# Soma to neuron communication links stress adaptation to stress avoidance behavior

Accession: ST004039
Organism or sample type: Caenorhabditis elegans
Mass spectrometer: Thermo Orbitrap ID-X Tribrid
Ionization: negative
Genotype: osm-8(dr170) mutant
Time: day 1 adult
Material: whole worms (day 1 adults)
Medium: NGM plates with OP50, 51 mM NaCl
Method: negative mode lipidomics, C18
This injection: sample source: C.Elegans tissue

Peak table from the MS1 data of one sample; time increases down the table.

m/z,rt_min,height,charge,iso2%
545.2600,5.84,4.7e4,-,-
539.4675,5.84,4.1e4,-,-
458.1875,5.84,3.5e4,-,-
559.3482,5.84,3.4e4,-,-
797.4385,5.86,5.9e4,-,-
810.4914,5.86,4.6e4,-,-
434.2109,5.86,4.6e4,-,-
471.2958,5.86,3.9e4,-,-
479.2493,5.86,3.7e4,-,-
255.0484,5.86,3.6e4,-,-
848.5640,5.86,3.5e4,-,-
526.2135,5.86,3.3e4,-,-
569.1912,5.89,1.0e5,-,-
300.1531,5.89,3.7e4,-,-
445.1709,5.89,3.3e4,-,-
789.4702,5.92,2.0e5,1,-
339.1808,5.92,5.1e4,-,-
499.2908,5.92,3.6e4,-,-
425.2903,5.92,3.3e4,-,-
874.5802,5.97,1.5e5,1,-
870.5276,5.97,1.0e5,1,-
551.2706,5.97,4.3e4,-,-
753.4488,5.99,1.4e5,-,-
411.3586,5.99,8.1e4,-,-
495.4414,5.99,5.5e4,-,-
858.5845,5.99,4.8e4,-,-
563.3069,5.99,4.2e4,-,-
369.2278,5.99,3.5e4,-,-
283.2774,6.02,4.8e4,-,-
257.2120,6.02,3.8e4,-,-
561.2546,6.02,3.4e4,-,-
381.0089,6.02,3.2e4,-,-
427.2148,6.04,1.5e5,-,-
359.1520,6.04,1.3e5,-,-
888.5022,6.04,1.1e5,-,-
565.2844,6.04,1.0e5,-,-
887.5007,6.04,1.0e5,-,-
299.0060,6.04,6.8e4,-,-
317.9765,6.04,5.4e4,-,-
563.2705,6.04,5.3e4,-,-
274.1011,6.04,5.1e4,-,-
846.5848,6.04,5.0e4,-,-
270.2154,6.04,4.6e4,-,-
416.0216,6.04,4.5e4,-,-
603.3207,6.04,4.2e4,-,-
589.3054,6.04,4.1e4,-,-
326.3145,6.04,3.9e4,-,-
559.2756,6.04,3.8e4,-,-
284.1218,6.04,3.2e4,-,-
727.5183,6.07,1.6e5,1,-
443.2307,6.07,1.2e5,-,-
557.2397,6.07,8.8e4,-,-
503.2680,6.07,5.9e4,-,-
415.3061,6.07,4.5e4,-,-
420.1953,6.07,4.4e4,-,-
830.5539,6.07,4.3e4,-,-
467.3375,6.07,4.0e4,-,-
774.5281,6.07,3.9e4,-,-
784.5125,6.09,5.0e4,-,-
346.2595,6.09,4.7e4,-,-
591.3018,6.09,4.7e4,-,-
323.1498,6.09,4.2e4,-,-
940.5299,6.09,3.5e4,-,-
260.1583,6.09,3.4e4,-,-
471.3323,6.09,3.3e4,-,-
815.4857,6.12,2.0e5,1,-
383.3161,6.12,4.6e4,-,-
619.2966,6.12,3.4e4,-,-
856.5697,6.14,8.4e4,1,-
325.2746,6.14,4.3e4,-,-
503.2134,6.17,7.5e4,-,-
465.4309,6.19,2.0e5,1,-
283.2854,6.22,1.4e5,-,-
427.3425,6.22,1.0e5,-,-
355.2486,6.22,8.2e4,-,-
358.1948,6.22,5.1e4,-,-
876.5950,6.22,5.1e4,-,-
437.2026,6.22,5.1e4,-,-
435.1868,6.22,4.7e4,-,-
808.5123,6.22,4.4e4,-,-
267.1600,6.22,4.1e4,-,-
463.3457,6.24,2.2e5,-,-
512.2444,6.24,1.4e5,-,-
260.1217,6.24,1.1e5,-,-
311.1861,6.24,1.0e5,-,-
458.1444,6.24,1.0e5,-,-
460.2244,6.24,1.0e5,-,-
368.2415,6.24,1.0e5,-,-
369.1551,6.24,8.8e4,-,-
292.1918,6.24,8.3e4,-,-
842.5540,6.24,7.9e4,-,-
427.1968,6.24,7.8e4,-,-
274.1376,6.24,7.7e4,-,-
469.2289,6.24,7.6e4,-,-
436.1819,6.24,7.1e4,-,-
421.2438,6.24,7.0e4,-,-
392.1558,6.24,6.9e4,-,-
772.5128,6.24,6.6e4,-,-
357.2643,6.24,6.2e4,-,-
393.1761,6.24,5.6e4,-,-
